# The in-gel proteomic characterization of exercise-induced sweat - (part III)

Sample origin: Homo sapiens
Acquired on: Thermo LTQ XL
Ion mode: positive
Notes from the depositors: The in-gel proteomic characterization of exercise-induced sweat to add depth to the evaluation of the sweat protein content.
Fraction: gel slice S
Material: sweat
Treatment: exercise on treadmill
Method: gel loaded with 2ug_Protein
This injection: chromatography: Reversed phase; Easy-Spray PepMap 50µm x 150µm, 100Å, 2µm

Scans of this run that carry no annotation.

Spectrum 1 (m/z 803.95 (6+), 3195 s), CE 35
782.25/999
938.33/432
779.33/325
777.80/297
915.76/265
878.43/192
935.07/190
918.69/187
762.81/172
774.82/167

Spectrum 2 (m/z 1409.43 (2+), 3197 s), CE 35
1836.65/999
1375.12/899
1390.81/767
1619.89/730
1655.92/653
1518.26/632
1840.58/560
1466.18/501
1602.68/455
1419.87/439

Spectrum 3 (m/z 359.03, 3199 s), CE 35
340.98/999
270.04/188
269.04/147
327.02/78
271.06/76
268.02/54
318.10/48
265.03/46
299.94/42
342.08/39

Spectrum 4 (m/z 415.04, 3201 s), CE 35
326.98/999
397.12/149
344.82/121
396.39/68
399.12/60
320.96/54
395.20/30
355.16/25
301.17/23
379.22/22

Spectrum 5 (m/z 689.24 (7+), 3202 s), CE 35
670.69/999
782.20/841
762.70/630
668.31/540
666.66/448
779.27/370
629.62/359
777.55/345
671.40/345
765.91/317

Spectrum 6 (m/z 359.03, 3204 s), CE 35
341.02/999
269.14/159
270.16/146
327.14/97
271.17/82
268.03/63
342.07/61
318.12/49
302.89/37
343.08/29

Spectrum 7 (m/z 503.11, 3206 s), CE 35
281.04/999
485.02/330
415.17/326
298.55/111
341.07/98
483.19/78
388.95/67
221.18/65
265.11/62
459.22/60

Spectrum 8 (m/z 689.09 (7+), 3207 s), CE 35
671.13/999
765.78/527
666.50/489
575.19/332
779.02/326
672.13/300
667.99/281
782.26/252
777.78/227
653.96/210

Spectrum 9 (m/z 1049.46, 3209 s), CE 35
1036.83/999
889.47/791
880.42/567
1034.00/487
707.38/484
1030.66/478
895.16/427
735.78/404
585.47/395
935.38/374

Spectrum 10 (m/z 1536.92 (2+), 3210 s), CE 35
1778.16/999
1501.23/873
1839.57/825
1680.80/812
1796.37/732
1628.15/722
1973.70/688
1650.31/654
1518.14/612
1361.80/595

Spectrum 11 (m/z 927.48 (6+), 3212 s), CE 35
1201.28/999
903.82/590
780.26/484
909.42/441
973.02/438
1144.40/413
1138.29/401
900.41/393
968.37/369
1157.99/342

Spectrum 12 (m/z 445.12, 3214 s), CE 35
429.05/999
427.01/337
341.06/254
428.42/132
351.11/115
426.30/106
386.07/89
425.10/75
408.90/65
404.02/56

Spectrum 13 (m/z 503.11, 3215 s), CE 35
281.16/999
485.10/292
415.11/257
341.10/123
298.67/101
484.29/88
408.90/84
221.16/83
444.08/71
457.13/52

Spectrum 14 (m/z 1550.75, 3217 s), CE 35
1199.42/999
1531.67/963
1433.78/326
1510.30/224
1535.16/193
865.01/116
1293.68/114
1522.66/67

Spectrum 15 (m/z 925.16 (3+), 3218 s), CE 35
1175.57/999
982.81/936
1196.98/788
1138.70/713
992.53/661
1093.24/621
1010.78/558
968.62/526
959.68/523
1171.19/486

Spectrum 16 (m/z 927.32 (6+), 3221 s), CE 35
904.08/999
1201.60/972
968.50/638
1138.48/627
973.05/603
780.46/457
1110.87/443
1144.53/437
1179.60/420
908.01/412

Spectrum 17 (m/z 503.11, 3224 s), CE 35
281.06/999
415.07/356
485.07/262
341.00/101
221.17/99
298.89/86
484.33/75
459.02/65
444.05/58
265.04/57

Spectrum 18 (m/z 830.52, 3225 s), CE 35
812.24/999
817.76/394
811.34/336
715.80/324
785.93/213
784.66/194
788.78/181
813.33/163
243.44/163
765.21/159

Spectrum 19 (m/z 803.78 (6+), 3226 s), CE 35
782.35/999
938.56/946
918.58/910
935.06/652
779.43/642
914.85/491
901.20/417
785.93/415
774.37/396
777.53/391

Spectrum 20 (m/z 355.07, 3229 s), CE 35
267.05/999
284.89/150
337.08/41
339.16/37
336.42/20
269.14/19
314.00/10

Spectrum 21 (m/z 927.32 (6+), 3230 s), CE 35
1201.32/999
968.35/815
1138.46/722
903.87/595
964.13/557
1179.51/477
1144.22/436
780.13/435
957.54/423
758.60/401

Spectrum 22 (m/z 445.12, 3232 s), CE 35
429.15/999
427.14/345
341.15/232
428.55/216
426.48/173
386.03/71
333.08/55
425.01/53
409.04/51
358.58/40

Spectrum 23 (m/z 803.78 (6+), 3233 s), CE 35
779.36/999
938.60/699
918.60/606
782.47/497
777.75/372
914.87/223
776.90/212
774.77/179
934.82/168
878.40/167

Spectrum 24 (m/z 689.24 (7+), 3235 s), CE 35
765.80/999
670.91/929
779.29/620
668.06/595
777.79/371
782.16/326
666.79/317
630.04/303
664.05/289
762.61/280

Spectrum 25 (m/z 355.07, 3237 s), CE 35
266.96/999
284.93/154
337.01/65
339.16/49
269.02/21
336.15/15
314.07/14

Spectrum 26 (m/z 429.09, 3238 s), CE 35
341.07/999
358.62/114
411.01/92
319.03/60
334.89/32
408.91/30
393.11/22
410.26/20
357.38/16
369.20/15

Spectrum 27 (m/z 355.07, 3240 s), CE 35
266.98/999
284.91/181
337.06/55
339.16/53
269.12/14

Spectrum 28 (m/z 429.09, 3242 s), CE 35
341.00/999
411.07/108
358.71/96
319.08/56
410.30/36
393.09/22
335.07/21
209.03/19
408.98/16
385.37/15

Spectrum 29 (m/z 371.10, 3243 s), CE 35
355.20/999
353.05/440
354.55/156
277.16/137
352.33/126
283.20/79
330.05/75
282.14/71
128.99/69
327.33/56

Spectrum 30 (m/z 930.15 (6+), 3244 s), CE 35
911.59/999
1077.81/831
815.52/796
1008.06/773
1084.09/753
1110.27/709
841.47/692
1296.36/632
1031.87/539
995.31/523

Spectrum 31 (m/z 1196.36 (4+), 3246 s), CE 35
1314.33/999
1423.60/873
1324.70/675
1015.45/631
1376.34/577
1441.33/482
1403.25/457
1513.45/449
1472.87/440
747.97/436

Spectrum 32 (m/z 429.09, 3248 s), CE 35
341.08/999
358.46/117
411.13/97
410.34/46
319.00/45
370.07/24
385.14/19
315.06/19
409.11/18
393.14/17

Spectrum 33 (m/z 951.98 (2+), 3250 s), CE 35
877.30/999
828.08/473
1009.44/402
886.48/396
934.11/337
930.67/252
787.83/234
1141.47/230
907.59/228
1147.43/226

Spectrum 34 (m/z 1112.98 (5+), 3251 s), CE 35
1225.11/999
1224.40/829
1258.89/827
1282.14/615
837.50/567
1252.81/455
1053.33/441
1170.88/428
1049.40/408
951.19/395

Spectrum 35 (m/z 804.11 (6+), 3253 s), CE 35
918.59/999
938.47/734
782.28/651
779.06/623
784.78/466
901.47/432
777.66/397
785.77/396
915.30/320
877.92/318

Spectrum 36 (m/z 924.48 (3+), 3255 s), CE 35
997.17/999
905.82/849
864.71/685
1035.53/641
863.57/625
909.27/617
890.51/571
976.19/559
810.27/555
1037.00/540

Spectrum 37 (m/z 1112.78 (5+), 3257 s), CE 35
1202.55/999
1171.69/900
1196.77/866
959.63/862
1224.64/841
1225.51/780
959.02/744
1253.64/657
1245.32/603
1053.52/593

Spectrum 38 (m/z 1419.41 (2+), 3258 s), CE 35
1739.33/999
1581.01/697
1528.60/691
1521.13/677
1504.80/677
1354.18/564
1808.63/349
1052.43/312
1471.62/279
1361.13/239

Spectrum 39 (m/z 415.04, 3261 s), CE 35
326.98/999
397.05/150
344.78/117
396.13/81
399.17/54
321.05/37
395.04/35
355.04/29
369.98/23
379.16/22

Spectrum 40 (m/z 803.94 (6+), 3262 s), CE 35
777.72/999
779.22/989
918.71/971
938.50/914
782.15/678
785.51/482
776.48/459
878.16/403
774.72/389
784.69/346

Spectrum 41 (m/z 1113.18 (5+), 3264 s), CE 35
1225.12/999
1053.19/390
1171.65/374
1068.66/359
1091.69/315
1253.64/260
1327.02/242
1266.84/229
1282.84/222
1438.21/222

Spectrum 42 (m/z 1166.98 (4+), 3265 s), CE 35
1301.50/999
1143.18/967
1113.54/678
1138.86/650
1286.32/442
1151.61/431
1294.33/360
1176.07/343
1518.49/321
1384.76/284

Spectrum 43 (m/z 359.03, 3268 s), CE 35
340.96/999
270.06/151
326.92/137
269.01/117
268.23/64
270.92/60
339.19/60
359.04/52
317.87/49
314.26/37

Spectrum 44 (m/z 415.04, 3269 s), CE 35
326.99/999
397.12/135
344.69/124
396.32/94
355.23/29
321.09/29
399.11/28
394.94/27
374.02/22
301.11/21

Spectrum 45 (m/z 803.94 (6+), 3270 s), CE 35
782.24/999
779.33/721
777.65/599
918.68/572
938.80/423
901.34/344
762.76/324
776.78/303
764.44/248
745.27/208

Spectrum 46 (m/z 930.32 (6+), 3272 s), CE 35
1162.07/999
858.80/735
1205.37/715
883.84/714
1066.28/669
911.48/656
1004.23/639
816.05/626
960.87/622
1138.79/622

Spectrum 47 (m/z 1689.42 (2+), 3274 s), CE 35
1845.12/999
1667.28/762
1204.08/580
1867.70/576
1873.22/544
1748.51/526
1462.08/465
1648.62/368
1650.31/323
1199.23/291

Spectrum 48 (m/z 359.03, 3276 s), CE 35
341.18/999
270.03/241
340.27/183
343.06/99
302.05/98
269.06/97
271.01/86
326.97/83
265.03/82
318.13/74

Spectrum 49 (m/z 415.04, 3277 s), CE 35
327.05/999
397.06/129
344.62/100
396.32/90
373.80/34
399.03/34
358.23/34
395.15/29
371.11/25
369.05/22

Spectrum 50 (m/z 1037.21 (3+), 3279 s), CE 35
1023.22/999
1016.16/937
1222.69/752
1123.34/681
1139.36/467
1117.46/464
936.88/434
1017.11/417
1149.37/400
922.73/386

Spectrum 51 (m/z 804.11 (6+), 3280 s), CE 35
782.23/999
918.53/908
777.75/819
938.33/788
779.19/665
901.18/413
776.48/375
785.36/278
774.45/278
762.61/230

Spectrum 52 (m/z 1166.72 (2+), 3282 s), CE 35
1150.45/999
1358.56/625
1129.86/578
1417.26/540
1056.07/495
1052.19/437
1447.96/415
1138.10/391
1213.57/379
1604.92/326

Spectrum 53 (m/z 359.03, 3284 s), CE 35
340.94/999
270.07/195
327.08/92
269.12/85
313.22/61
358.91/60
339.11/60
271.16/57
288.00/55
317.93/49

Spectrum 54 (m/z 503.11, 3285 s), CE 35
281.02/999
415.05/315
485.21/238
484.39/228
341.16/132
298.43/110
408.84/66
221.02/57
443.95/54
483.14/51

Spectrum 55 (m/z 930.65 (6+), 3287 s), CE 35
758.57/999
1205.51/978
907.14/791
960.76/783
903.35/728
1144.41/709
878.27/694
858.84/574
836.92/510
912.22/481

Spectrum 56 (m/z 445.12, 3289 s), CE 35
429.18/999
427.02/458
428.50/271
341.15/205
350.89/168
386.01/158
426.19/118
333.12/73
398.99/63
408.83/55

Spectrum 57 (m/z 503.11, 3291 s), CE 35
281.15/999
415.03/291
485.18/265
484.17/116
340.98/104
443.29/73
221.15/71
298.64/71
466.88/69
389.04/66

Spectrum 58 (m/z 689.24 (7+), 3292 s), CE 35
671.31/999
670.63/842
782.31/786
765.89/615
668.18/545
778.19/476
774.41/447
629.98/368
575.06/351
746.66/342

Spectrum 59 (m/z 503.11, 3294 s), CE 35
281.06/999
485.09/335
415.11/299
341.19/149
484.47/146
298.85/114
221.06/100
443.83/100
466.95/88
409.12/69

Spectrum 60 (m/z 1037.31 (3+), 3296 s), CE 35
1082.32/999
1163.91/749
1011.43/666
1228.30/662
1138.69/517
1012.61/515
956.87/458
1020.83/442
1018.70/408
1061.04/302

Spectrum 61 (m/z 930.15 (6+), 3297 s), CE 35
911.60/999
910.60/666
917.73/501
912.92/496
894.29/471
909.02/383
1051.68/375
870.90/372
918.47/355
992.44/339

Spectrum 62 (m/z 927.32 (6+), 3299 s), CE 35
1201.34/999
973.05/688
758.49/414
957.83/386
882.15/384
780.31/377
968.86/367
1157.97/354
1296.73/333
900.32/330

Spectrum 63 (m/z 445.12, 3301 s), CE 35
429.11/999
426.82/319
341.17/192
351.24/97
428.36/85
425.13/81
385.99/68
384.78/48
309.12/39
404.02/37

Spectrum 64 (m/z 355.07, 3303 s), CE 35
267.04/999
284.98/134
337.03/58
339.16/39
336.07/19
314.09/13
269.03/12

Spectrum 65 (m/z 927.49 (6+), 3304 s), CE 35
1201.41/999
1144.55/803
968.45/707
1129.84/566
758.52/539
1182.10/530
900.40/512
779.99/506
957.91/501
909.42/483

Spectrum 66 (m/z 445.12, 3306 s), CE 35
428.99/999
426.87/389
341.15/196
400.82/86
351.03/71
409.01/69
403.89/46
386.13/44
385.12/43
350.13/42

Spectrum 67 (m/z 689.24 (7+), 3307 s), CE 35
670.83/999
762.72/577
779.31/438
668.04/436
765.87/368
666.84/282
630.03/279
643.17/223
751.50/217
776.35/191

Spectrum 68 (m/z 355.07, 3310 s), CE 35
267.00/999
285.05/140
337.15/64
339.22/42
284.42/20
269.01/19
336.42/14
338.58/13
309.24/12
313.96/12

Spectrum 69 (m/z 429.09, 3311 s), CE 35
341.00/999
410.98/96
358.72/71
318.97/47
370.02/25
358.01/24
335.11/20
410.09/19
314.99/15
369.10/14

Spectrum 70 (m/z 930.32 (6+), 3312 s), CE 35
1144.62/999
1200.70/672
758.46/667
884.08/658
960.79/626
911.27/553
907.15/524
1205.59/518
954.26/513
1162.25/509

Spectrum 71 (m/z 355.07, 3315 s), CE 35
267.04/999
284.97/134
337.15/50
339.03/43
336.37/20
268.98/17
354.72/11

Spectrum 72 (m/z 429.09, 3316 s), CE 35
341.02/999
358.56/116
411.09/102
410.17/37
318.99/33
335.06/25
334.11/21
370.10/19
369.20/18
393.06/17

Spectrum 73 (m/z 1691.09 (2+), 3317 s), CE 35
1890.38/999
1895.61/860
1982.54/695
1642.58/602
1831.72/551
1892.67/513
1875.01/509
1824.60/442
1987.92/440
1806.82/435

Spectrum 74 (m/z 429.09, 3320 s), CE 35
341.00/999
358.29/84
411.04/82
318.95/50
410.28/46
334.34/30
358.95/24
392.85/24
335.24/22
369.22/20

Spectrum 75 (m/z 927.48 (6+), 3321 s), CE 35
1201.51/999
1129.81/718
1138.65/453
758.48/364
1009.34/358
1196.87/342
904.48/279
1175.86/277
1180.16/277
882.46/263

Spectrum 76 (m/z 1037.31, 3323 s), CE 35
1012.45/999
1017.60/997
838.24/985
1018.63/775
897.34/695
979.40/682
802.35/613
1019.70/597
1005.53/575
978.54/545

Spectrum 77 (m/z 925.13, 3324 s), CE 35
906.50/999
904.26/805
780.21/702
897.92/681
901.47/669
871.46/516
907.62/457
855.73/427
900.65/395
379.90/386

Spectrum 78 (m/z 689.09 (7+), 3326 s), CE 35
670.54/999
668.14/632
762.69/624
671.31/563
781.86/548
666.88/500
765.88/464
751.21/398
777.55/364
779.21/325

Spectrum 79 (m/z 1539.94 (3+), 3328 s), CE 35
1502.42/999
1492.08/973
1619.45/846
1974.99/767
1652.58/700
1634.90/620
1792.68/617
1636.28/613
1521.62/596
1501.18/593

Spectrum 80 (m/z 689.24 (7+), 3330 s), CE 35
765.69/999
670.79/811
666.16/807
779.15/656
777.62/620
668.05/554
762.57/461
664.23/334
781.95/300
629.97/277

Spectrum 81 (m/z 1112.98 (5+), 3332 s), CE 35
1224.77/999
1053.32/927
1191.96/900
1281.91/851
958.76/676
953.27/606
1225.60/592
1438.30/554
1332.02/518
1096.96/487

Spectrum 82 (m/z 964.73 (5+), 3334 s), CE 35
938.46/999
901.27/223
934.90/159
931.39/96
1007.56/96
1073.43/78
1148.58/78
1172.92/76
1044.52/76
941.83/74

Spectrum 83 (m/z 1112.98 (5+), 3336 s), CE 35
1224.85/999
1343.85/717
1201.64/619
1225.59/614
1196.29/572
1221.01/540
1347.41/528
1332.31/498
837.29/484
1437.49/462

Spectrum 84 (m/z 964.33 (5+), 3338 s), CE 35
938.31/999
934.71/123
1147.85/116
901.23/93
932.32/85
1035.80/78
985.46/76
943.46/55
898.05/52
951.56/51

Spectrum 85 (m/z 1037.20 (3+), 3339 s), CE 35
1015.63/999
1129.16/872
1130.02/840
1139.04/800
1469.05/771
793.96/748
1069.13/639
1018.73/631
1281.07/491
1640.21/456

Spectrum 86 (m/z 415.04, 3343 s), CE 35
326.94/999
397.08/192
344.93/111
396.26/89
301.06/35
386.39/33
321.13/33
355.27/32
387.23/31
395.36/28

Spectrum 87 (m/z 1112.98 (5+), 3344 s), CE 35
1225.41/999
1253.55/830
1094.37/694
958.98/623
1053.24/509
1171.66/505
1175.90/485
836.73/480
1321.50/445
1190.19/408

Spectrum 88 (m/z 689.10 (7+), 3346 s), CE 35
670.89/999
666.74/688
765.77/630
667.98/583
782.16/507
664.17/471
777.32/349
779.23/327
762.44/265
575.21/250

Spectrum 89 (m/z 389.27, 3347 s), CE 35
371.03/999
353.21/473
335.40/167
295.08/113
347.99/108
317.18/72
369.16/67
388.91/50
345.16/47
271.00/46

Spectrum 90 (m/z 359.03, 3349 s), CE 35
341.08/999
270.02/210
340.39/187
268.97/168
358.73/115
270.97/104
327.08/100
330.85/70
317.94/67
268.00/63

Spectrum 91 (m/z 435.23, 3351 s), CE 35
379.27/999
417.08/862
378.24/304
183.10/289
375.91/223
322.92/222
416.37/183
340.98/155
399.11/134
415.21/133

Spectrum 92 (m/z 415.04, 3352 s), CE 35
326.98/999
396.96/196
344.71/129
396.10/84
300.86/44
399.24/39
379.01/34
320.86/32
374.07/25
395.03/22

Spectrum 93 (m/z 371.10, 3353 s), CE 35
355.06/999
353.16/643
335.23/96
277.15/89
352.29/82
330.00/79
282.19/57
283.17/56
312.08/53
147.07/46

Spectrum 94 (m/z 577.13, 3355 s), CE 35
559.14/999
462.99/351
518.07/330
483.04/305
355.09/284
541.22/250
557.17/238
517.37/231
281.20/192
415.14/191

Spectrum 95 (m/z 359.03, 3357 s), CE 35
340.96/999
270.07/233
269.07/132
317.80/87
326.94/75
271.01/67
285.26/64
268.24/61
339.05/48
265.05/47

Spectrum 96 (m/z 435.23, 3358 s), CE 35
417.03/999
379.25/920
378.43/560
418.02/423
393.96/390
341.02/371
183.10/359
375.93/273
399.27/266
416.20/255

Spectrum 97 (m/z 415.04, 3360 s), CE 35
326.94/999
397.08/164
396.24/97
344.87/70
399.12/59
344.25/34
354.98/31
300.94/30
355.98/25
371.18/21

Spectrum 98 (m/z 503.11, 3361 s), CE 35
281.04/999
485.15/312
415.09/303
484.33/126
388.94/83
341.07/82
221.07/78
467.07/69
409.08/63
443.97/57

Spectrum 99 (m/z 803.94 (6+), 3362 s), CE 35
777.57/999
778.97/822
938.36/796
782.24/763
918.76/760
785.08/503
915.03/489
901.15/439
774.55/406
744.14/391

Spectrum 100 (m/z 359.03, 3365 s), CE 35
340.98/999
270.00/178
269.03/130
358.71/101
271.11/85
265.07/67
315.23/49
327.07/48
286.56/39
268.07/38
